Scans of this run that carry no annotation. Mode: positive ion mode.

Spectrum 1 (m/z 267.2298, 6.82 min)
mass      RA
===================
83.082    86
96.919    82
97.099    62
113.135   83
137.994   82
139.157   96
198.868   38
210.923   70
221.146   88
227.239   90
234.830   26
264.148   15
267.231   1000

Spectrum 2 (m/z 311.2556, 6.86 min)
mass      RA
===================
85.099    91
104.016   47
109.065   87
151.015   102
161.091   98
195.156   18
227.180   85
244.984   11
252.895   20
252.999   114
255.068   93
277.701   89
295.988   44
311.256   1000

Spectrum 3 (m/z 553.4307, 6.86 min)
mass      RA
===================
89.053    323
133.085   435
177.108   353
180.135   318
221.137   382
265.171   300
283.171   376
297.245   453
302.930   347
313.202   323
337.196   335
371.231   512
372.237   335
440.881   323
450.166   347
512.422   294
519.498   318
529.862   306
533.502   323
538.481   306
539.410   306
553.427   1000

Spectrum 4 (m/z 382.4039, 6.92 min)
mass      RA
===================
111.116   38
113.134   101
140.077   113
169.900   20
196.127   72
218.091   97
293.945   75
329.208   70
341.237   74
344.215   106
350.067   52
358.821   101
360.189   32
363.310   282
363.824   68
364.314   59
366.784   36
367.267   66
379.781   18
380.266   70
382.405   1000

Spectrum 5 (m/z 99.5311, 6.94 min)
mass      RA
===================
88.023    622
97.029    1000
98.004    162

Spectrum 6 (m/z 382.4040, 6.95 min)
mass      RA
===================
127.034   121
133.089   101
141.129   103
180.995   105
184.975   59
195.126   123
196.130   105
251.089   99
270.241   75
276.982   83
317.151   79
319.211   57
343.264   185
347.231   40
363.308   97
364.310   196
365.289   62
380.308   94
382.403   1000

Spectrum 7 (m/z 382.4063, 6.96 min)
mass      RA
===================
97.993    171
107.071   231
109.916   164
157.099   101
209.048   182
223.889   164
227.122   161
229.155   171
244.092   182
267.168   91
269.105   157
275.165   126
280.957   140
297.127   115
313.944   91
316.051   63
326.764   171
382.405   1000

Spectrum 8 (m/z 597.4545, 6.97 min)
mass      RA
===================
133.084   1000
162.900   455
164.849   439
221.137   561
251.039   374
271.262   504
278.861   49
308.816   504
309.207   228
311.255   650
311.298   504
341.315   455
389.897   431
437.123   455
461.874   455
509.397   358
521.970   285
533.478   350
555.413   350

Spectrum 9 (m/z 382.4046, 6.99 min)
mass      RA
===================
107.964   114
199.974   60
231.140   99
249.005   153
251.780   93
252.203   177
295.191   90
314.114   141
331.215   165
331.662   105
336.900   108
339.825   114
343.220   162
352.892   144
357.147   84
363.305   177
364.314   165
382.403   1000

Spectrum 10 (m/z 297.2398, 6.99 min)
mass      RA
===================
111.114   166
113.130   212
160.066   170
181.949   143
228.154   162
254.278   178
255.929   147
257.247   104
274.088   212
276.172   216
276.873   131
295.276   108
297.237   1000

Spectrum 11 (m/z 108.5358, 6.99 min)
mass      RA
===================
87.004    270
98.510    1000
98.989    238
99.514    295

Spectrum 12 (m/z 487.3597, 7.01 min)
mass      RA
===================
111.055   141
121.988   154
200.970   195
231.098   100
235.974   76
277.095   84
279.808   65
281.097   130
284.953   95
323.234   102
329.122   95
362.779   58
370.085   93
373.420   50
398.319   95
405.277   100
421.247   80
482.073   61
484.144   102
484.402   63
485.378   84
487.361   1000

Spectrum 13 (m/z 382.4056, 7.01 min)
mass      RA
===================
113.130   198
115.073   213
125.077   251
148.112   57
158.966   179
169.036   213
193.049   190
219.102   145
276.923   213
289.856   262
290.060   145
291.120   53
301.185   156
320.178   152
341.223   141
377.263   163
379.239   137
382.406   1000

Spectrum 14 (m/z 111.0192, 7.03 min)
mass      RA
===================
87.001    1000
88.021    582
96.011    575
97.028    788
99.014    452
100.016   514
100.030   445

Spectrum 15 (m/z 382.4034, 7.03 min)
mass      RA
===================
145.043   221
171.063   150
175.004   176
177.005   277
188.002   131
188.030   154
233.069   161
239.086   202
266.908   131
271.055   116
302.985   225
303.196   243
317.179   187
319.197   150
323.252   198
332.883   266
341.006   225
358.874   146
361.228   229
363.311   135
380.382   142
382.405   1000

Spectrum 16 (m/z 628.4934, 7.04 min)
mass      RA
===================
117.089   410
133.085   410
157.082   303
177.112   139
178.113   574
207.021   574
258.950   205
277.916   353
295.194   459
312.073   451
314.889   312
316.815   451
336.196   238
393.083   426
401.253   402
443.891   590
446.769   188
510.044   402
528.184   188
582.041   271
612.485   336
628.496   1000

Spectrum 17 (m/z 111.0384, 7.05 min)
mass      RA
===================
87.002    750
93.000    434
96.008    1000
98.939    110
99.012    485
102.036   529

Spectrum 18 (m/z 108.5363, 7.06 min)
mass      RA
===================
87.002    270
87.860    27
97.515    172
98.513    1000
98.657    133
98.910    53

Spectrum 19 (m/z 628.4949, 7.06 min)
mass      RA
===================
99.116    302
117.093   186
127.160   176
218.923   166
257.241   377
283.933   342
303.061   216
330.855   181
337.113   271
366.902   206
371.225   286
376.908   176
387.158   181
387.976   256
412.278   226
445.878   266
565.040   271
571.518   186
571.789   251
611.478   332
612.506   171
628.493   1000

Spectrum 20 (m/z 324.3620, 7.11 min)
mass      RA
===================
98.993    259
137.080   124
147.078   276
175.965   335
209.036   35
219.868   353
231.007   188
253.885   206
300.888   247
305.245   294
307.211   259
324.364   1000

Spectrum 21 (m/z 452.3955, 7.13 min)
mass      RA
===================
133.085   465
146.096   402
177.133   465
239.161   653
270.012   181
274.183   47
279.958   354
307.082   409
330.208   409
334.950   315
341.212   354
383.891   386
385.177   205
405.284   244
435.368   1000
436.072   276
436.381   307
437.090   181
437.372   583
439.108   315
444.054   228
452.396   827

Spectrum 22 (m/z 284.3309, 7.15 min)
mass      RA
===================
83.086    439
97.099    415
115.048   390
161.018   309
217.074   342
237.166   252
247.083   333
259.955   325
265.863   496
267.162   415
267.264   471
284.331   1000

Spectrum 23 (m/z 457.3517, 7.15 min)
mass      RA
===================
125.034   166
132.989   124
251.077   100
252.073   141
260.895   115
271.101   105
271.252   122
277.989   112
322.923   154
325.278   59
358.140   110
388.952   137
394.780   110
398.859   85
414.789   102
417.092   76
441.072   85
450.419   66
453.852   98
455.021   107
455.458   71
457.346   1000

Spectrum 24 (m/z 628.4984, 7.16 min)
mass      RA
===================
133.089   1000
177.109   371
197.234   229
208.895   323
227.920   247
237.138   406
276.899   218
290.934   218
311.252   329
342.888   429
353.247   212
419.181   282
422.873   212
431.889   271
432.881   282
445.148   265
472.993   200
510.084   200
525.154   182
570.962   276
582.170   318
628.497   523

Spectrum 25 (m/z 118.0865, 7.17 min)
mass      RA
===================
111.684   294
118.087   1000

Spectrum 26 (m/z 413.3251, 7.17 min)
mass      RA
===================
240.919   178
315.800   247
318.395   142
326.818   219
328.779   105
333.188   170
344.839   166
355.204   227
367.874   162
371.685   121
374.215   211
376.873   45
378.102   89
411.471   211
413.322   1000

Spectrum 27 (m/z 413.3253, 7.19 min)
mass      RA
===================
171.063   210
346.879   147
350.037   67
359.126   127
378.272   167
413.323   1000

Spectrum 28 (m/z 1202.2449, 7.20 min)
mass      RA
===================
281.241   201
282.244   147
312.372   220
329.125   185
486.859   162
539.053   158
651.143   147
670.316   166
798.073   151
885.235   151
925.991   170
941.244   135
943.993   1000
944.430   205
944.997   151
946.068   189
1068.229  162
1076.595  174
1127.887  154
1138.307  243
1152.240  143
1158.896  162

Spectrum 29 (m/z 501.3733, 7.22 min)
mass      RA
===================
139.044   247
144.080   329
279.968   259
286.751   71
311.273   188
318.881   212
366.914   306
374.223   388
376.978   218
387.816   371
390.852   224
417.018   318
433.912   271
443.191   182
496.925   59
499.142   247
501.377   1000

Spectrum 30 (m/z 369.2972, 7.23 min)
mass      RA
===================
125.032   526
135.078   347
220.030   442
282.856   368
283.830   442
298.197   526
305.985   200
367.199   316
369.299   1000

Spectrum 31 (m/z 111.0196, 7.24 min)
mass      RA
===================
98.511    1000
99.534    617
100.508   418
101.009   439
105.077   425
109.348   163
109.512   439

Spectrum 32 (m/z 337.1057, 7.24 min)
mass      RA
===================
125.026   256
142.073   400
151.105   440
168.037   64
177.043   504
319.280   632
333.783   72
335.165   280
335.190   280
337.108   1000

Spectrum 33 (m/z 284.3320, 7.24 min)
mass      RA
===================
83.867    236
97.987    67
113.130   321
174.040   158
209.189   382
237.163   176
240.173   255
263.006   333
284.331   1000

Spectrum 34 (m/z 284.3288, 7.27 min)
mass      RA
===================
82.943    237
109.107   324
216.918   277
242.978   272
265.270   116
284.330   1000

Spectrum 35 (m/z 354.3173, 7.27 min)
mass      RA
===================
93.033    346
99.058    436
111.063   549
127.151   459
129.077   338
131.090   421
137.061   391
147.078   459
217.076   248
218.926   308
237.037   384
253.948   368
288.079   293
297.247   248
313.219   353
313.294   241
314.251   248
331.166   451
331.308   1000
331.361   368
336.239   331
349.312   428

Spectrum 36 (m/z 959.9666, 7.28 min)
mass      RA
===================
208.887   531
237.962   717
245.149   381
257.824   478
307.169   398
311.318   416
312.312   451
316.857   389
373.988   487
375.104   416
377.838   558
380.948   381
564.301   398
580.847   398
583.307   531
620.393   398
633.029   460
655.854   460
754.818   398
767.681   434
816.832   398
959.975   1000

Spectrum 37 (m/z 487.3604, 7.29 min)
mass      RA
===================
175.997   81
266.184   14
277.972   70
284.171   77
314.141   133
342.233   110
409.674   47
445.160   104
452.797   173
465.225   29
467.397   110
468.386   124
469.277   52
472.111   79
483.050   106
484.541   23
484.769   169
485.110   113
485.338   68
487.361   1000

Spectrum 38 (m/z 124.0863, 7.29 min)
mass      RA
===================
102.034   343
124.086   1000

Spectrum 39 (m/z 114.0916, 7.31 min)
mass      RA
===================
96.077    299
110.657   255
114.092   1000

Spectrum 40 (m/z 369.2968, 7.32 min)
mass      RA
===================
125.034   463
157.124   408
159.124   630
170.128   389
182.083   426
224.154   315
267.158   278
268.772   380
282.277   565
300.901   241
313.176   324
322.226   56
333.257   56
348.161   454
363.251   565
369.294   1000

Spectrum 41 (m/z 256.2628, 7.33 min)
mass      RA
===================
82.945    294
88.071    310
102.088   218
109.099   254
113.134   305
133.112   381
161.129   213
190.017   71
204.184   274
205.182   487
208.798   30
220.130   147
232.935   218
237.221   274
256.263   1000

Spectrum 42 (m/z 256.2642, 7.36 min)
mass      RA
===================
81.067    312
87.044    245
97.099    286
183.909   198
196.904   276
221.182   219
222.200   307
227.057   271
232.926   120
236.936   375
239.972   219
256.262   1000

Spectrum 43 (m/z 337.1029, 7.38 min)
mass      RA
===================
80.949    482
137.068   554
156.072   54
202.003   259
207.980   562
212.233   428
219.977   536
239.769   393
253.173   214
257.142   482
269.878   455
276.866   322
277.210   375
278.891   339
295.258   732
301.081   357
303.303   214
309.861   277
313.198   384
318.207   214
337.108   1000

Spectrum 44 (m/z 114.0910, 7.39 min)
mass      RA
===================
96.284    292
99.508    252
114.091   1000

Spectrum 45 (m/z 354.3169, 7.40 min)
mass      RA
===================
97.103    399
107.049   301
117.072   434
179.200   378
207.968   315
220.934   245
222.055   371
233.184   266
245.866   280
280.121   280
313.307   259
321.321   245
331.206   231
332.303   357
334.030   357
335.245   252
337.144   287
338.341   1000
338.372   490
339.349   252
349.301   322
352.250   308

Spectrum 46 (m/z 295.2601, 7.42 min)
mass      RA
===================
80.948    309
94.058    234
169.080   223
194.995   170
205.020   335
210.851   218
235.205   213
248.006   346
253.084   346
253.758   511
295.258   1000

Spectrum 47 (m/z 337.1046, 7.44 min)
mass      RA
===================
133.085   444
208.890   308
211.042   581
217.956   461
257.263   470
286.825   282
295.260   325
297.193   256
337.104   1000

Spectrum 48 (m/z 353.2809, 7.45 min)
mass      RA
===================
80.951    693
113.073   336
125.037   358
131.950   285
140.000   153
147.085   423
191.205   409
194.014   467
226.949   503
252.879   321
295.259   292
306.946   503
311.814   139
313.170   226
314.078   292
324.880   416
331.214   234
331.304   270
331.365   562
332.310   401
338.346   321
353.284   1000

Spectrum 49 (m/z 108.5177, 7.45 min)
mass      RA
===================
87.000    394
97.513    404
98.512    1000
101.109   101

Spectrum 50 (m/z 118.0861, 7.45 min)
mass      RA
===================
100.020   186
118.087   1000

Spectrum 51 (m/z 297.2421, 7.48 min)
mass      RA
===================
123.112   220
181.946   352
201.156   164
237.221   352
254.903   396
257.238   245
263.145   289
270.058   245
275.882   69
281.243   132
297.246   1000

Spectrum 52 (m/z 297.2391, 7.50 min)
mass      RA
===================
80.944    765
190.020   745
221.259   863
237.132   687
237.889   706
258.250   843
263.228   1000
274.009   588

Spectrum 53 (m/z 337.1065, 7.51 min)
mass      RA
===================
96.898    500
181.930   972
204.105   872
281.754   1000
281.867   229
291.779   86
291.864   700
294.949   743
315.136   672
316.143   357
317.148   515
319.289   829
321.371   157
335.147   729

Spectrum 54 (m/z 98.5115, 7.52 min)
mass      RA
===================
87.002    459
88.023    1000
97.007    431
98.513    308

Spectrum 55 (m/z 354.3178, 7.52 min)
mass      RA
===================
80.953    292
131.081   417
161.096   311
165.161   351
165.967   550
208.898   245
217.085   338
226.958   252
227.182   344
237.907   404
252.888   331
298.170   344
313.184   437
313.293   563
313.853   305
325.227   450
329.197   424
331.213   384
331.296   1000
331.336   351
332.368   292
333.297   305

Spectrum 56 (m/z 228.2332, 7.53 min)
mass      RA
===================
90.977    545
102.101   388
105.034   488
118.968   529
150.924   215
158.961   455
163.970   438
192.839   306
194.981   388
228.229   1000

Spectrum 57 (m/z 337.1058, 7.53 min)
mass      RA
===================
107.075   553
151.117   1000
171.144   526
183.063   816
222.879   526
225.173   500
279.838   250
293.966   579
302.290   434
319.283   645
319.314   487
323.734   355
337.102   895

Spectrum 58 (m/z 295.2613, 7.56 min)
mass      RA
===================
80.951    99
90.975    262
158.986   124
174.899   135
184.884   110
203.135   116
211.131   146
212.955   163
226.951   138
234.875   94
237.258   113
247.858   122
255.274   141
255.875   144
270.947   141
277.704   133
277.873   199
295.263   1000

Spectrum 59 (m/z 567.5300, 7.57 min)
mass      RA
===================
133.085   228
133.156   99
184.897   90
205.205   171
226.952   123
239.145   108
239.283   168
295.164   150
295.198   102
295.260   1000
295.313   138
296.269   201
311.290   102
312.161   117
312.291   132
328.884   150
371.241   183
478.139   174
482.168   117
517.194   117
520.803   138
553.442   102

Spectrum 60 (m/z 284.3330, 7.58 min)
mass      RA
===================
97.099    108
113.969   136
155.137   139
157.154   127
223.247   133
246.945   153
250.806   130
251.909   142
260.991   150
265.251   161
281.917   113
284.332   1000

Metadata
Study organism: Homo sapiens
Instrument: maXis
Study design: Personal beauty products brought in by volunteers were analysed by LC-MS/MS to catalogue ingredients that later appear on skin. The products were sampled before the study (T0) and when volunteers returned to their normal routine (weeks 7-9). Each run is one product from one volunteer.
Material: personal beauty product
Method: UPLC-Q-TOF maXis positive mode
Title: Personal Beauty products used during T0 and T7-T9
